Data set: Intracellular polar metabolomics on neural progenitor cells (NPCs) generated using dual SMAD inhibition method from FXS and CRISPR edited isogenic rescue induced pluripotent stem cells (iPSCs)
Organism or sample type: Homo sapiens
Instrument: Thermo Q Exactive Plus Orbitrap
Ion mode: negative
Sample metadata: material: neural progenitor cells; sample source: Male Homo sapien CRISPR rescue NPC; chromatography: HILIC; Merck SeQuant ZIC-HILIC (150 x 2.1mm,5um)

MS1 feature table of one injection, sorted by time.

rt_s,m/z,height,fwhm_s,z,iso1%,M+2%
5,134.055,1.4e5,7,-,-,-
8,118.917,1.1e5,13,-,-,-
9,134.041,5.1e5,10,-,-,-
11,147.030,1.6e5,16,-,-,-
11,213.077,1.3e5,9,-,-,-
11,201.088,1.1e5,7,-,-,-
11,178.072,1.0e5,6,-,-,-
12,134.055,1.3e5,11,-,-,-
14,76.003,3.4e5,7,-,-,-
14,134.062,1.8e5,7,-,-,-
14,133.997,1.7e5,21,-,-,-
16,122.071,1.2e5,24,-,-,-
16,178.050,1.2e5,13,-,-,-
16,154.983,9.6e4,16,-,-,-
18,203.057,1.2e5,9,-,-,-
18,218.068,1.0e5,6,-,-,-
18,169.061,1.0e5,13,-,-,-
18,163.050,1.0e5,6,-,-,-
18,180.077,1.0e5,11,-,-,-
18,172.051,8.9e4,10,-,-,-
19,155.045,9.5e4,14,-,-,-
21,134.041,5.3e5,23,-,-,-
21,154.086,1.3e5,23,-,-,-
21,100.984,9.6e4,27,-,-,-
22,134.030,1.6e5,10,-,-,-
22,192.066,9.8e4,16,-,-,-
23,96.984,1.1e5,14,-,-,-
26,162.030,2.2e5,27,-,-,-
26,176.046,1.7e5,29,-,-,-
26,115.029,1.6e5,10,-,-,-
26,201.089,1.6e5,23,-,-,-
26,203.057,1.5e5,6,-,-,-
26,218.104,1.5e5,26,-,-,-
26,189.041,1.4e5,29,-,-,-
26,218.068,1.4e5,20,-,-,-
26,212.057,1.3e5,16,-,-,-
26,217.073,1.2e5,11,-,-,-
26,146.045,1.2e5,51,-,-,-
26,213.077,1.2e5,14,-,-,-
26,175.080,1.2e5,51,-,-,-
26,115.014,1.1e5,10,-,-,-
26,136.014,1.0e5,27,-,-,-
26,244.120,9.2e4,4,-,-,-
26,121.003,8.9e4,24,-,-,-
26,226.084,8.8e4,4,-,-,-
28,199.073,1.9e5,36,-,-,-
28,163.050,1.0e5,9,-,-,-
28,100.998,9.0e4,6,-,-,-
29,151.062,1.6e5,23,-,-,-
29,133.996,1.5e5,10,-,-,-
29,178.073,1.4e5,21,-,-,-
29,180.077,1.2e5,30,-,-,-
29,192.077,1.1e5,17,-,-,-
29,100.003,1.1e5,10,-,-,-
29,106.044,1.0e5,9,-,-,-
31,142.040,1.9e5,20,-,-,-
31,117.045,1.6e5,16,-,-,-
31,108.032,1.2e5,31,-,-,-
31,79.029,1.0e5,21,-,-,-
31,119.043,9.9e4,20,-,-,-
31,125.071,9.8e4,30,-,-,-
31,149.082,9.6e4,13,-,-,-
31,96.984,8.9e4,6,-,-,-
32,147.030,1.8e5,13,-,-,-
32,155.035,1.6e5,21,-,-,-
32,182.046,1.3e5,11,-,-,-
33,153.066,1.3e5,97,-,-,-
33,162.055,8.8e4,13,-,-,-
35,134.053,2.3e5,56,-,-,-
35,134.096,1.6e5,17,-,-,-
35,154.983,1.1e5,7,-,-,-
35,118.004,1.1e5,26,-,-,-
35,188.038,9.4e4,10,-,-,-
35,124.016,8.8e4,7,-,-,-
36,76.003,2.8e5,9,-,-,-
36,147.030,1.6e5,19,-,-,-
36,100.998,1.3e5,6,-,-,-
36,177.041,1.3e5,47,-,-,-
36,203.057,1.1e5,23,-,-,-
36,190.061,1.0e5,24,-,-,-
36,84.044,9.3e4,14,-,-,-
38,97.003,1.3e5,13,-,-,-
38,93.044,1.1e5,6,-,-,-
38,163.050,1.1e5,16,-,-,-
38,94.040,1.0e5,20,-,-,-
38,183.077,9.3e4,13,-,-,-
39,133.997,1.4e5,10,-,-,-
39,133.045,1.2e5,76,-,-,-
39,153.055,9.8e4,20,-,-,-
41,132.041,1.8e5,7,-,-,-
41,134.030,1.0e5,6,-,-,-
41,164.071,9.1e4,9,-,-,-
42,171.102,1.2e5,51,-,-,-
42,161.035,8.9e4,6,-,-,-
42,155.082,8.8e4,13,-,-,-
43,134.041,4.5e5,10,-,-,-
43,178.050,1.3e5,80,-,-,-
43,96.968,9.3e4,13,-,-,-
45,134.035,9.6e5,11,-,-,-
45,94.003,3.1e5,10,-,-,-
45,133.996,1.5e5,6,-,-,-
45,97.003,1.4e5,10,-,-,-
45,115.014,1.3e5,14,-,-,-
45,92.032,1.1e5,10,-,-,-
45,169.051,1.0e5,14,-,-,-
45,185.111,1.0e5,11,-,-,-
45,108.032,9.7e4,20,-,-,-
45,91.039,9.3e4,9,-,-,-
46,80.964,8.5e5,40,-,-,-
46,155.045,1.3e5,20,-,-,-
46,124.016,1.0e5,11,-,-,-
46,122.071,9.7e4,11,-,-,-
48,132.041,1.8e5,16,-,-,-
51,134.061,1.7e5,13,-,-,-
51,133.997,1.4e5,7,-,-,-
51,213.077,8.8e4,16,-,-,-
52,134.041,4.6e5,23,-,-,-
52,134.055,9.3e4,10,-,-,-
52,118.004,8.8e4,9,-,-,-
56,133.991,9.2e4,11,-,-,-
58,111.044,1.0e5,13,-,-,-
58,140.071,1.0e5,30,-,-,-
58,136.014,9.5e4,41,-,-,-
58,195.077,9.4e4,33,-,-,-
58,181.061,8.8e4,46,-,-,-
59,156.066,1.2e5,59,-,-,-
59,100.998,1.1e5,6,-,-,-
59,151.061,9.2e4,13,-,-,-
61,154.983,1.1e5,29,-,-,-
61,176.082,1.0e5,19,-,-,-
61,155.045,9.9e4,21,-,-,-
62,185.111,9.9e4,51,-,-,-
65,132.041,1.7e5,13,-,-,-
65,133.996,1.5e5,43,-,-,-
65,129.055,1.3e5,97,-,-,-
65,192.066,9.3e4,13,-,-,-
66,134.041,4.9e5,21,-,-,-
68,134.062,1.3e5,6,-,-,-
71,156.056,1.7e5,9,-,-,-
71,114.027,1.1e5,64,-,-,-
71,183.077,1.0e5,11,-,-,-
71,157.013,9.0e4,24,-,-,-
72,123.055,1.0e6,19,1,8,-
72,76.003,4.5e5,9,-,-,-
72,140.045,1.9e5,4,-,-,-
72,98.035,1.8e5,17,-,-,-
72,94.040,1.6e5,9,-,-,-
72,104.024,1.6e5,9,-,-,-
72,147.030,1.5e5,10,-,-,-
72,177.041,1.4e5,10,-,-,-
72,203.093,1.4e5,9,-,-,-
72,203.057,1.3e5,7,-,-,-
72,122.071,1.2e5,23,-,-,-
72,108.032,1.2e5,17,-,-,-
72,118.021,1.1e5,54,-,-,-
72,93.044,1.1e5,13,-,-,-
72,165.041,1.1e5,13,-,-,-
72,189.041,1.1e5,7,-,-,-
72,127.002,1.1e5,57,-,-,-
72,139.974,1.0e5,21,-,-,-
72,201.089,1.0e5,6,-,-,-
72,117.045,9.7e4,14,-,-,-
72,125.071,9.3e4,24,-,-,-
73,134.031,1.6e5,13,-,-,-
73,134.061,1.3e5,7,-,-,-
76,195.077,1.2e5,20,-,-,-
76,136.990,1.0e5,53,-,-,-
76,82.065,1.0e5,14,-,-,-
76,100.984,9.9e4,16,-,-,-
76,154.086,9.6e4,21,-,-,-
76,144.029,9.5e4,6,-,-,-
76,180.077,9.0e4,13,-,-,-
81,121.003,1.0e5,29,-,-,-
82,134.053,4.2e5,23,-,-,-
82,132.041,1.7e5,19,-,-,-
83,134.041,4.0e5,7,-,-,-
85,136.053,8.9e4,10,-,-,-
86,96.984,1.3e5,49,-,-,-
86,115.014,1.2e5,7,-,-,-
86,189.041,8.8e4,7,-,-,-
88,134.041,4.1e5,10,-,-,-
89,150.055,2.3e5,17,-,-,-
89,156.943,1.4e5,64,-,-,-
89,111.044,1.2e5,23,-,-,-
89,153.055,1.2e5,46,-,-,-
89,193.050,1.0e5,14,-,-,-
91,205.073,2.1e5,31,-,-,-
91,199.073,2.0e5,31,-,-,-
91,155.035,2.0e5,9,-,-,-
91,142.040,1.9e5,21,-,-,-
91,188.093,1.7e5,41,-,-,-
91,212.057,1.6e5,29,-,-,-
91,115.029,1.5e5,11,-,-,-
91,203.057,1.5e5,31,-,-,-
91,155.045,1.4e5,24,-,-,-
91,117.045,1.4e5,34,-,-,-
91,218.104,1.3e5,20,-,-,-
91,218.068,1.3e5,40,-,-,-
91,217.073,1.2e5,13,-,-,-
91,220.084,1.1e5,6,-,-,-
91,163.050,9.8e4,26,-,-,-
91,167.045,9.0e4,10,-,-,-
91,123.066,8.9e4,10,-,-,-
92,135.055,3.7e5,26,-,-,-
95,134.041,4.6e5,27,-,-,-
95,150.041,2.0e5,125,-,-,-
96,76.003,3.4e5,10,-,-,-
96,98.035,1.6e5,29,-,-,-
96,134.096,1.6e5,80,-,-,-
96,118.004,1.3e5,36,-,-,-
96,213.077,1.3e5,26,-,-,-
96,115.014,1.2e5,17,-,-,-
96,136.990,1.1e5,13,-,-,-
96,84.019,1.1e5,13,-,-,-
96,93.044,1.0e5,24,-,-,-
96,210.931,9.8e4,21,-,-,-
96,181.061,9.2e4,16,-,-,-
98,175.080,9.6e4,14,-,-,-
98,144.037,8.9e4,7,-,-,-
99,132.041,1.6e5,16,-,-,-
101,100.998,1.4e5,19,-,-,-
101,152.071,1.1e5,16,-,-,-
101,161.035,9.3e4,10,-,-,-
101,164.071,9.0e4,10,-,-,-
102,150.066,9.2e5,60,-,-,-
102,185.046,1.8e5,54,-,-,-
102,151.061,1.6e5,24,-,-,-
102,140.045,1.5e5,26,-,-,-
102,201.089,1.4e5,9,-,-,-
102,212.057,1.3e5,9,-,-,-
102,220.084,1.0e5,4,-,-,-
102,146.024,9.9e4,7,-,-,-
102,178.072,9.2e4,7,-,-,-
102,121.059,8.9e4,13,-,-,-
103,106.036,1.1e5,6,-,-,-
103,195.077,9.9e4,13,-,-,-
105,799.551,5.2e5,9,1,45,-
105,795.519,2.3e5,9,-,-,-
105,176.046,1.7e5,31,-,-,-
105,825.566,1.2e5,6,-,-,-
105,106.048,9.5e4,6,-,-,-
105,154.086,9.1e4,6,-,-,-
106,745.504,6.0e5,9,1,36,-
106,771.519,5.7e5,9,1,48,-
106,797.535,4.2e5,9,1,45,-
106,769.503,1.6e5,6,-,-,-
106,719.488,9.4e4,6,-,-,-
107,489.278,1.6e5,9,1,28,-
108,473.283,6.2e5,7,1,32,-
108,173.082,6.1e5,31,-,-,-
108,200.093,3.5e5,58,-,-,-
108,203.093,3.1e5,20,-,-,-
108,191.093,2.4e5,34,-,-,-
108,155.035,2.3e5,13,-,-,-
108,404.761,1.8e5,9,2,58,-
108,409.405,1.8e5,9,1,29,-
108,419.784,1.4e5,6,2,46,-
108,451.452,1.3e5,10,1,37,-
108,406.777,1.2e5,9,-,-,-
108,507.369,1.1e5,9,1,27,-
108,463.265,1.1e5,6,2,65,-
108,493.499,9.8e4,9,-,-,-
109,392.761,7.8e5,6,2,39,-
109,810.531,5.9e5,7,1,43,-
109,838.562,5.8e5,7,1,45,-
109,812.546,5.5e5,10,1,41,-
109,393.769,5.3e5,6,2,44,-
109,861.551,5.1e5,11,1,59,-
109,760.515,4.7e5,10,1,43,-
109,859.535,3.2e5,9,1,53,-
109,89.013,3.2e5,19,-,-,-
109,814.562,3.2e5,9,1,45,-
109,836.545,2.8e5,7,1,53,-
109,840.576,2.7e5,7,-,-,-
109,418.777,2.6e5,6,2,40,-
109,146.054,2.4e5,34,-,-,-
109,279.164,2.2e5,7,-,-,-
109,784.514,2.2e5,6,-,-,-
109,379.753,2.0e5,7,2,31,-
109,758.500,2.0e5,9,1,61,-
109,857.520,1.9e5,6,1,66,-
109,808.514,1.8e5,6,-,-,-
109,405.769,1.7e5,6,2,54,-
109,833.520,1.7e5,7,-,-,-
109,177.041,1.6e5,40,-,-,-
109,378.746,1.4e5,7,-,-,-
109,596.335,3.2e5,10,1,42,9
109,309.174,2.0e5,6,-,-,-
109,564.345,1.7e5,9,1,33,-
109,353.201,1.2e5,9,-,-,-
109,369.301,1.1e5,9,-,-,-
109,356.263,1.1e5,9,1,33,-
109,365.342,1.0e5,10,-,-,-
109,524.277,9.7e4,9,-,-,-
111,342.247,5.1e5,8,1,27,-
111,766.539,4.6e5,16,1,40,-
111,722.514,4.3e5,16,1,55,-
111,368.263,4.2e5,7,-,-,-
111,183.067,4.1e5,17,-,-,-
111,158.046,4.1e5,19,-,-,-
111,370.278,3.9e5,8,1,23,-
111,156.056,3.3e5,24,-,-,-
111,291.200,3.2e5,10,-,-,-
111,765.529,3.0e5,10,-,-,-
111,164.082,2.9e5,40,-,-,-
111,211.073,2.4e5,24,-,-,-
111,158.035,2.4e5,20,-,-,-
111,224.094,2.4e5,10,-,-,-
111,580.340,2.3e5,9,1,35,-
111,176.082,2.1e5,50,-,-,-
111,133.996,1.6e5,24,-,-,-
111,305.216,1.5e5,11,-,-,-
111,136.039,1.5e5,10,-,-,-
111,172.051,1.4e5,13,-,-,-
111,314.247,1.4e5,6,-,-,-
111,278.116,1.4e5,4,-,-,-
111,333.171,1.3e5,9,-,-,-
111,171.102,1.3e5,30,-,-,-
111,354.247,1.1e5,10,1,27,-
111,225.077,1.0e5,4,-,-,-
111,697.292,2.3e5,8,1,39,-
111,367.358,1.5e5,10,1,26,-
111,333.280,9.5e4,10,-,-,-
112,277.145,2.0e5,8,-,-,-
112,328.232,1.1e5,9,-,-,-
112,309.153,9.4e4,9,-,-,-
112,269.249,3.5e5,10,1,23,-
112,249.149,2.6e5,14,-,-,-
112,303.233,2.4e5,12,1,28,-
112,321.220,2.4e5,10,1,20,-
112,309.280,1.8e5,10,1,18,-
112,369.266,1.2e5,9,-,-,-
113,297.244,5.7e5,10,1,22,-
113,764.525,4.6e5,16,-,-,-
113,536.505,3.9e5,9,1,40,-
113,277.185,3.4e5,9,-,-,-
113,165.040,2.7e5,27,-,-,-
113,740.525,2.5e5,13,-,-,-
113,176.046,1.7e5,10,-,-,-
113,223.028,1.5e5,17,-,-,-
113,768.556,1.5e5,20,-,-,-
113,286.215,1.4e5,10,-,-,-
113,267.233,9.9e4,13,-,-,-
114,447.134,9.4e5,9,1,20,-
114,279.233,2.9e5,12,1,19,-
114,388.156,1.5e5,10,1,19,-
114,698.513,1.2e5,16,-,-,-
114,251.202,8.9e4,10,-,-,-
115,742.541,1.0e6,23,1,47,-
115,253.217,6.2e5,14,1,16,80
115,819.560,5.9e5,16,-,-,-
115,714.509,3.6e5,14,1,43,-
115,509.288,3.3e5,9,1,29,-
115,844.572,3.1e5,16,1,71,-
115,816.541,2.3e5,13,-,-,-
115,239.060,2.0e5,14,-,-,-
115,724.529,1.8e5,13,-,-,-
115,269.131,1.7e5,9,-,-,-
115,870.587,1.5e5,14,-,-,-
115,270.215,1.2e5,10,-,-,-
115,842.556,1.2e5,10,-,-,-
115,307.264,1.1e5,13,-,-,-
115,297.280,9.6e4,11,-,-,-
115,241.217,8.2e5,10,1,18,-
115,299.259,3.1e5,13,1,27,-
115,305.249,2.0e5,21,1,22,-
115,312.291,1.5e5,16,1,22,-
115,431.317,1.5e5,14,1,30,-
115,307.204,9.0e4,9,-,-,-
116,134.041,4.3e5,13,-,-,-
116,239.201,2.4e5,9,1,18,-
116,790.523,2.3e5,13,1,52,-
116,697.482,1.8e5,20,1,53,-
116,726.545,1.4e5,20,-,-,-
116,305.189,1.2e5,9,-,-,-
116,295.228,1.1e5,14,-,-,-
117,336.327,9.3e4,9,-,-,-
117,647.466,9.1e4,28,1,49,-
118,269.212,6.5e5,13,-,-,-
118,213.185,4.2e5,10,-,-,-
118,271.228,4.2e5,11,-,-,-
118,750.546,4.0e5,20,-,-,-
118,699.497,3.6e5,18,-,-,-
118,225.186,1.7e5,10,-,-,-
118,239.129,1.6e5,8,-,-,-
118,223.134,1.5e5,13,-,-,-
118,872.601,1.3e5,9,-,-,-
118,233.155,1.2e5,10,-,-,-
118,283.192,1.0e5,10,-,-,-
118,253.121,9.5e4,9,-,-,-
118,243.196,9.3e4,13,-,-,-
118,116.070,9.1e4,7,-,-,-
118,124.015,8.8e4,6,-,-,-
118,673.482,7.7e5,23,1,42,10
118,293.176,6.5e5,10,1,18,-
118,671.467,4.9e5,16,1,52,-
118,263.142,1.3e5,9,-,-,-
118,689.475,1.1e5,13,1,47,-
118,255.197,1.1e5,9,-,-,-
118,643.435,1.0e5,14,1,37,-
